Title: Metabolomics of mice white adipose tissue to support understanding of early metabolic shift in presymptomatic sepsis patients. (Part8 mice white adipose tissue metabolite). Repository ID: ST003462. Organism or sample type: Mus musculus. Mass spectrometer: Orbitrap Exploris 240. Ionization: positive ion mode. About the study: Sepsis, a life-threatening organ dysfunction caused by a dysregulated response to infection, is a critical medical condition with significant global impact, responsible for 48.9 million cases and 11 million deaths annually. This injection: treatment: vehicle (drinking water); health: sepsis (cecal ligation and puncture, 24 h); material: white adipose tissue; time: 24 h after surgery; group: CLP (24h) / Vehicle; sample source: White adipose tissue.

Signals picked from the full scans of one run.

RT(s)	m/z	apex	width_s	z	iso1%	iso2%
380	513.249	4.4e6	3	2	55	-
380	483.315	2.5e6	3	-	-	-
380	217.155	2.5e6	3	-	-	-
380	359.265	2.1e6	3	-	-	-
380	308.160	2.0e6	3	-	-	-
380	72.081	2.0e6	3	-	-	-
380	295.165	3.5e6	3	1	17	-
381	237.123	1.1e7	3	1	13	-
381	569.976	2.5e6	3	3	82	-
382	114.091	4.0e6	3	-	-	-
382	573.813	2.1e6	3	2	65	-
382	344.228	5.8e6	3	1	15	5
382	597.355	2.1e6	3	2	37	-
383	265.155	1.0e7	3	1	14	-
383	329.150	2.3e6	3	-	-	-
383	461.926	1.9e6	3	3	75	-
384	433.225	2.7e6	3	2	41	-
384	574.649	2.2e6	3	3	91	-
385	180.102	2.9e7	3	1	11	-
385	149.074	1.2e7	3	-	-	-
385	120.081	1.0e7	3	1	8	-
385	301.119	8.4e6	3	1	11	-
385	261.127	7.6e6	3	1	11	-
385	279.137	5.5e6	3	-	-	-
386	614.664	3.5e6	3	3	104	-
386	263.142	3.2e6	3	-	-	-
386	306.145	2.0e6	3	-	-	-
386	559.314	6.7e6	3	3	85	-
386	691.864	2.5e6	3	2	69	-
386	597.833	2.2e6	3	2	61	-
386	740.099	1.9e6	3	3	109	-
387	295.165	2.2e7	3	1	16	-
387	512.300	4.2e6	3	3	87	-
387	767.946	2.8e6	3	2	72	-
387	317.147	1.9e6	3	-	-	-
388	234.134	2.9e7	3	1	11	-
388	576.650	2.0e7	3	3	101	-
388	432.739	5.1e6	3	2	53	-
388	830.423	4.8e6	3	2	53	-
388	256.116	4.4e6	3	-	-	-
388	432.990	3.7e6	3	2	28	-
388	104.071	2.9e6	3	-	-	-
388	830.172	2.8e6	3	2	136	-
388	864.471	2.8e6	3	2	96	-
388	421.256	3.1e6	3	1	22	-
388	733.902	2.8e6	3	2	84	-
388	706.386	2.1e6	3	2	74	-
389	245.186	1.6e7	3	1	13	-
389	388.254	7.1e6	3	1	20	-
389	276.134	4.7e6	3	1	13	-
390	455.735	2.6e6	3	2	42	-
390	536.299	2.1e6	3	2	47	-
390	263.142	1.5e7	3	1	11	4
390	559.672	5.2e6	3	3	88	-
390	420.256	2.1e6	3	-	-	-
390	420.005	2.0e6	3	-	-	-
391	646.034	6.0e6	3	3	106	-
391	227.175	2.0e6	4	1	15	-
392	265.155	6.1e7	3	1	15	-
392	287.137	4.9e6	3	1	17	-
392	529.302	4.5e6	2	1	32	-
392	387.260	3.5e6	3	1	13	-
392	243.170	3.5e6	3	-	-	-
392	401.287	3.4e6	3	1	19	-
392	297.127	5.0e6	3	1	15	-
392	487.324	1.9e6	3	-	-	-
393	702.373	3.3e6	3	2	82	-
393	791.397	3.3e6	3	2	52	-
393	791.147	1.9e6	3	2	145	-
394	375.203	1.9e6	3	-	-	-
394	620.333	2.2e6	3	2	64	-
394	631.204	1.9e6	3	-	-	-
395	304.166	1.1e7	3	1	17	-
395	432.281	4.8e6	3	1	22	-
395	231.170	3.5e6	3	-	-	-
395	251.139	3.4e6	3	-	-	-
395	567.356	2.2e6	2	2	57	-
396	329.150	5.2e6	3	1	21	-
396	243.170	3.3e6	3	1	14	-
396	245.186	3.7e7	3	1	13	-
396	267.168	3.4e6	3	1	14	-
396	489.365	2.7e6	3	-	-	-
396	86.096	2.6e6	3	-	-	-
396	302.208	2.3e6	3	-	-	-
397	274.176	5.0e6	3	1	11	-
397	373.281	3.8e6	3	1	21	-
397	336.192	3.5e6	3	1	20	-
397	519.782	2.5e6	3	2	61	-
398	401.287	3.3e6	3	1	23	-
398	233.150	2.9e6	3	-	-	-
399	515.355	2.3e6	3	-	-	-
399	328.223	5.6e6	3	1	18	-
399	476.307	4.1e6	3	-	-	-
399	373.245	2.0e6	4	1	18	-
400	483.762	2.2e6	3	2	51	-
400	316.223	2.1e6	6	1	15	-
401	602.833	3.0e6	3	2	64	-
402	245.186	2.6e7	3	1	13	-
402	430.244	5.7e6	3	1	26	-
402	217.155	4.1e6	3	1	12	-
402	202.086	3.2e6	3	-	-	-
402	219.113	3.1e6	3	-	-	-
402	711.925	3.0e6	3	2	68	-
402	267.168	2.7e6	3	-	-	-
402	686.158	2.2e6	3	2	42	-
402	297.127	4.0e6	3	-	-	-
402	332.218	1.9e6	3	-	-	-
404	247.165	3.4e6	3	1	11	-
404	520.332	3.1e6	3	-	-	-
404	257.150	3.0e6	3	1	13	-
404	275.160	2.2e6	3	-	-	-
404	318.181	4.9e6	3	-	-	-
405	251.139	3.2e6	3	-	-	-
405	518.291	1.9e6	3	2	50	-
406	279.170	1.8e7	4	1	16	-
407	564.359	2.2e6	3	-	-	-
408	550.820	2.9e6	3	2	58	-
408	249.127	1.1e7	3	1	11	-
408	489.766	4.6e6	3	2	50	-
408	401.276	3.6e6	3	1	21	-
408	572.815	2.4e6	3	2	58	-
409	330.239	4.3e6	3	1	16	-
410	316.223	2.8e6	3	-	-	-
410	389.218	2.1e6	3	-	-	-
411	279.170	3.4e7	3	1	16	1
411	301.152	3.7e6	3	1	16	-
411	170.118	3.3e6	4	-	-	-
411	210.110	1.9e6	3	-	-	-
412	734.071	5.7e6	3	3	116	-
412	342.239	4.1e6	3	1	17	-
412	683.378	3.3e6	3	2	75	-
412	500.356	3.2e6	3	1	23	-
413	773.405	2.0e6	3	3	107	-
414	159.065	4.6e6	3	-	-	-
414	236.113	3.5e6	3	-	-	-
415	309.181	5.9e6	3	1	18	-
415	631.003	3.1e6	3	3	100	-
415	619.345	1.9e6	3	-	-	-
415	245.186	2.0e7	3	1	12	-
415	217.107	7.2e6	3	-	-	-
415	313.155	6.3e6	3	1	15	-
415	267.168	1.9e6	3	-	-	-
416	318.181	5.2e6	3	-	-	-
417	342.239	2.7e6	3	-	-	-
418	626.596	2.9e6	3	2	42	-
418	626.345	2.5e6	3	2	83	-
419	279.170	3.8e6	4	1	17	-
420	763.326	1.7e7	3	-	-	-
420	826.935	1.6e7	3	1	3	6
420	826.852	1.6e7	3	-	-	-
420	763.402	1.5e7	3	-	-	-
420	763.250	1.4e7	3	1	4	12
420	763.479	1.3e7	3	-	-	-
420	826.769	1.3e7	3	-	-	-
420	763.173	1.1e7	3	1	4	15
420	827.101	9.7e6	3	-	-	-
420	763.556	9.4e6	3	-	-	-
420	763.633	9.3e6	3	-	-	-
420	826.686	9.1e6	3	3	143	-
420	708.946	8.0e6	3	1	3	-
420	902.019	7.8e6	3	-	-	-
420	901.928	7.8e6	3	-	-	-
420	708.875	7.5e6	3	-	-	-
420	901.836	7.1e6	3	-	-	-
420	827.185	6.6e6	3	-	-	-
420	902.110	6.4e6	3	-	-	-
420	708.803	6.3e6	3	-	-	-
420	709.017	6.1e6	3	-	-	-
420	902.201	5.9e6	3	-	-	-
420	344.255	5.5e6	3	1	18	-
420	826.603	5.2e6	3	-	-	-
420	763.097	5.0e6	3	-	-	-
420	708.732	4.8e6	3	2	51	-
420	763.710	4.8e6	3	1	16	-
420	901.746	4.6e6	3	-	-	-
420	827.268	4.5e6	3	-	-	-
420	709.089	4.3e6	3	-	-	-
420	902.291	3.8e6	3	-	-	-
420	763.787	3.3e6	3	1	32	-
420	709.161	3.2e6	3	-	-	-
420	826.521	2.6e6	3	-	-	-
420	901.657	2.6e6	3	-	-	-
420	831.345	2.4e6	3	-	-	-
420	366.237	2.3e6	3	1	20	-
420	902.382	2.2e6	3	-	-	-
420	506.296	2.2e6	3	2	48	-
420	828.765	2.2e6	3	-	-	-
420	767.550	2.2e6	2	-	-	-
420	902.474	2.0e6	3	-	-	-
420	763.019	2.0e6	3	-	-	-
420	828.683	2.0e6	3	-	-	-
420	708.661	2.0e6	3	-	-	-
420	828.600	1.9e6	3	-	-	-
420	767.473	1.9e6	3	-	-	-
421	352.166	2.7e6	3	-	-	-
421	765.094	2.5e6	3	-	-	-
421	661.749	2.3e6	2	-	-	-
423	277.158	3.4e6	3	-	-	-
424	378.239	2.0e6	3	1	24	-
426	605.363	3.4e6	3	-	-	-
426	259.202	8.6e6	3	1	14	-
426	605.112	2.6e6	3	2	80	-
429	352.160	2.3e7	3	1	15	2
429	275.113	1.2e7	3	1	13	-
429	357.116	3.7e6	3	1	14	-
429	159.065	2.2e6	5	-	-	-
431	209.201	6.1e6	3	1	13	-
431	378.239	2.9e6	3	-	-	-
433	251.185	2.5e6	5	1	12	-
434	293.186	8.5e6	3	1	18	-
434	218.211	4.1e6	3	1	13	-
435	183.078	3.4e6	3	-	-	-
435	332.197	2.0e6	3	-	-	-
436	161.096	3.3e6	3	-	-	-
438	367.238	2.3e6	3	-	-	-
438	671.140	2.1e6	3	2	120	-
439	671.390	3.1e6	3	-	-	-
440	163.133	1.3e7	3	1	8	-
440	107.070	5.6e6	3	-	-	-
440	89.060	4.0e6	3	-	-	-
440	809.461	2.0e6	3	3	135	-
443	171.149	2.6e7	3	1	10	-
443	322.210	4.1e6	3	-	-	-
443	300.228	3.3e6	3	-	-	-
443	255.207	2.2e6	3	-	-	-
444	200.165	5.0e6	3	-	-	-
444	254.173	2.7e6	3	-	-	-
444	627.444	2.4e6	3	-	-	-
444	243.088	1.9e6	3	-	-	-
445	746.930	2.0e6	3	-	-	-
446	261.127	2.0e6	3	-	-	-
446	683.138	2.3e6	3	2	42	-
446	350.181	1.9e6	3	-	-	-
447	928.293	2.3e6	3	-	-	-
447	928.492	2.1e6	3	-	-	-
447	773.746	1.9e6	3	3	73	-
448	309.227	2.0e6	5	-	-	-
450	771.036	3.3e6	3	-	-	-
450	770.836	3.2e6	3	-	-	-
450	642.698	3.0e6	3	-	-	-
450	642.531	2.7e6	3	3	71	-
450	771.237	2.4e6	3	-	-	-
450	703.635	3.2e6	3	2	60	-
450	703.885	3.1e6	2	-	-	-
453	187.126	7.7e6	3	-	-	-
454	214.090	8.5e6	3	1	11	-
456	364.197	8.1e6	3	-	-	-
456	369.152	3.9e6	3	-	-	-
456	287.149	2.2e6	3	-	-	-
456	214.180	2.0e6	3	-	-	-
459	246.243	6.0e6	3	1	14	-
460	87.044	2.5e6	3	-	-	-
460	332.161	2.4e6	3	1	18	-
464	226.180	1.3e7	3	1	14	-
464	244.191	5.0e6	3	1	17	-
464	266.173	2.7e6	3	-	-	-
464	299.062	1.9e6	3	-	-	-
466	228.196	7.7e7	3	1	14	1
466	250.178	2.3e7	3	1	15	-
466	282.204	1.9e7	3	1	14	-
466	163.112	1.8e7	3	1	12	-
466	211.169	6.5e6	3	1	13	-
466	193.159	5.9e6	3	1	13	-
466	175.148	3.6e6	3	1	12	-
466	135.080	3.0e6	3	-	-	-
466	229.180	2.6e6	3	-	-	-
466	266.152	2.3e6	3	1	14	-
469	249.149	2.7e6	7	1	17	-
470	223.064	3.2e7	3	-	-	-
470	224.062	4.4e6	3	-	-	-
470	263.056	4.1e6	3	-	-	-
470	225.061	3.2e6	3	-	-	-
470	235.133	2.0e6	9	1	16	-
472	72.081	5.0e6	15	-	-	-
472	158.154	4.8e6	3	1	10	-
473	87.080	2.6e7	3	-	-	-
473	327.008	1.8e7	3	1	10	97
473	251.000	5.6e6	3	-	-	-
473	331.002	5.5e6	3	1	10	11
473	252.997	3.6e6	3	-	-	-
474	73.065	8.1e6	29	-	-	-
475	393.286	7.1e6	3	1	23	-
475	376.260	2.6e6	3	1	22	-
477	87.080	2.7e7	5	-	-	-
478	225.149	2.2e6	3	-	-	-
479	83.086	5.2e6	3	1	7	-
479	239.162	5.1e6	3	1	13	-
479	199.169	4.7e6	3	1	12	-
481	87.080	3.0e7	16	1	6	-
482	274.274	3.3e7	3	1	17	-
482	338.342	9.4e6	20	1	25	-
483	360.324	2.6e6	21	-	-	-
485	415.212	1.4e7	3	1	25	5
485	432.238	8.3e6	3	1	25	5
485	616.177	3.2e6	3	1	45	-
487	101.096	5.7e6	9	-	-	-
487	287.269	9.5e6	3	1	17	2
488	231.159	2.9e6	3	1	13	-
488	171.102	2.1e6	3	-	-	-
489	288.290	3.5e6	3	1	18	-
489	227.164	2.1e6	4	1	15	-
489	191.143	3.3e6	3	1	14	-
489	256.227	3.2e6	3	1	16	-
490	172.170	2.4e6	3	-	-	-
493	279.102	1.3e7	4	1	20	2
493	251.070	3.0e6	4	1	18	-
495	73.065	7.4e6	37	-	-	-
495	101.096	6.2e6	22	-	-	-
496	476.277	3.4e7	3	1	25	4
496	325.143	5.6e6	3	1	21	-
497	223.064	7.9e6	3	-	-	-
497	297.082	3.5e6	3	-	-	-
497	288.253	2.0e6	3	1	23	-
501	87.080	2.6e7	8	-	-	-
501	557.348	3.0e6	3	2	57	-
501	579.361	2.7e6	3	2	65	-
501	601.375	2.1e6	3	2	67	-
501	535.335	3.1e6	4	2	59	-
501	513.322	3.0e6	3	2	63	-
502	491.309	2.7e6	4	2	59	-
502	327.078	2.4e6	3	1	20	-
502	469.296	2.4e6	3	2	51	-
503	744.453	2.1e6	3	1	43	11
503	447.283	1.9e6	3	2	46	-
503	700.427	2.1e6	4	1	43	10
503	656.401	1.9e6	3	1	38	-
504	309.206	1.9e6	3	1	19	-
505	345.275	3.4e6	3	1	16	-
505	478.293	3.0e6	3	1	26	22
506	239.164	1.9e6	3	1	14	-
509	324.274	2.9e6	4	1	19	-
510	343.296	3.5e6	3	1	21	-
511	161.096	3.0e6	3	1	12	-
511	277.180	2.8e6	3	1	17	-
512	299.162	3.4e6	3	1	17	-
512	354.285	2.2e6	3	1	15	-
512	101.096	5.1e6	7	-	-	-
518	302.305	4.1e6	3	1	19	-
520	245.175	6.0e6	3	1	15	-
520	115.039	4.5e6	3	1	6	-
520	171.102	3.0e6	3	1	9	-
522	87.080	2.6e7	22	-	-	-
526	249.185	3.5e6	3	1	18	-
528	435.302	1.1e7	5	1	30	5
528	429.340	3.2e6	4	-	-	-
529	430.346	3.8e8	4	1	28	4
529	842.659	1.9e8	3	1	55	16
529	825.632	5.1e7	3	1	52	15
529	377.299	4.3e7	4	1	25	3
529	87.080	3.1e7	5	-	-	-
529	847.614	2.4e7	3	1	54	16
529	359.288	1.3e7	4	1	25	3
529	395.309	8.8e6	4	1	25	7
529	93.630	8.5e6	3	-	-	-
529	358.282	8.3e6	4	-	-	-
529	73.065	8.0e6	61	-	-	-
529	93.741	4.7e6	3	-	-	-
529	841.653	3.3e6	3	-	-	-
529	202.078	3.2e6	4	1	11	-
529	879.551	2.4e6	3	1	47	-
529	540.269	2.2e6	4	1	42	-
529	91.738	2.1e6	3	-	-	-
529	863.586	1.9e6	3	1	45	-
529	315.301	1.9e6	3	1	13	-
529	101.096	5.6e6	32	-	-	-
529	132.958	2.2e6	318	-	-	-
531	371.240	1.5e7	3	1	19	2
531	331.248	1.2e7	3	1	20	2
531	313.143	7.1e6	3	1	23	3
531	205.086	5.4e6	4	1	13	-
531	91.054	3.7e6	4	1	8	-
532	149.023	7.6e6	3	1	9	-
533	279.159	6.5e6	3	1	18	-
533	244.227	6.1e6	3	1	14	-
535	259.190	5.3e6	3	1	16	-
535	361.222	1.9e6	4	1	19	-
536	389.112	3.8e6	3	1	33	21
536	297.082	3.4e6	3	-	-	-
537	200.201	1.1e7	3	1	13	-
539	149.023	1.6e7	4	1	9	-
539	279.159	1.3e7	4	1	18	2
539	205.086	1.3e7	4	1	13	-
539	163.039	4.1e6	4	1	11	-
539	301.141	2.8e6	4	1	18	-
540	185.117	2.2e6	4	1	11	-
541	87.080	2.5e7	3	-	-	-
543	297.204	2.8e6	3	1	17	-
543	492.308	1.7e7	4	1	26	4
544	87.080	2.7e7	5	-	-	-
544	257.211	4.3e6	5	1	17	-
544	191.086	2.9e6	4	1	15	-
545	349.258	1.5e7	5	1	18	3
545	366.285	1.1e7	5	1	22	3
545	371.240	6.8e7	5	1	20	3
545	331.248	4.5e7	5	1	19	3
545	387.214	3.5e6	5	1	20	6
545	380.301	2.0e6	5	1	18	-
549	416.367	2.8e6	3	1	27	-
551	440.268	2.6e6	4	1	20	-
552	336.311	2.2e6	4	1	20	-
